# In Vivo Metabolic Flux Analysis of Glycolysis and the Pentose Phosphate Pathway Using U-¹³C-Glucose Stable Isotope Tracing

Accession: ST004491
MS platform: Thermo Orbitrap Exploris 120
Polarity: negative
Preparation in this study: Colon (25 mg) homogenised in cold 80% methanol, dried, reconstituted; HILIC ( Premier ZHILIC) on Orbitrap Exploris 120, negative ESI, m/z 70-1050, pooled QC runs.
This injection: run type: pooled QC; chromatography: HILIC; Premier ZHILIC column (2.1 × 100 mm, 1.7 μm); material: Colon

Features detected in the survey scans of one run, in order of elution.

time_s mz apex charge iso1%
236 99.009 4.1e5 - -
236 190.986 2.0e5 - -
236 283.068 1.8e5 - -
236 236.971 1.1e6 - -
236 129.019 9.0e5 - -
236 75.009 8.5e5 - -
236 300.040 1.1e6 1 9
236 350.109 9.1e5 - -
236 143.035 7.7e5 - -
236 87.009 5.0e5 - -
236 202.026 4.4e5 - -
236 154.947 2.3e5 - -
237 146.082 1.3e6 1 9
237 217.003 8.4e5 - -
237 238.969 1.8e5 - -
237 220.119 5.4e5 1 10
238 199.001 2.4e5 - -
238 143.035 9.2e5 1 9
238 142.999 9.0e5 1 7
238 99.009 7.2e5 - -
238 99.045 2.4e5 - -
238 81.035 2.3e5 - -
239 173.009 5.8e5 - -
239 185.076 4.1e5 - -
239 182.066 2.8e5 - -
239 75.009 1.5e6 1 4
239 203.023 6.1e5 - -
239 149.046 3.9e5 - -
239 128.035 2.3e5 - -
240 116.928 9.9e5 - -
240 79.957 9.4e5 - -
240 221.984 4.1e5 - -
240 173.093 3.7e5 - -
240 226.996 3.6e5 - -
240 139.026 1.8e5 - -
240 183.066 9.8e5 - -
240 158.939 5.2e5 - -
240 163.025 4.1e5 - -
240 98.949 2.3e5 - -
241 71.014 9.5e5 - -
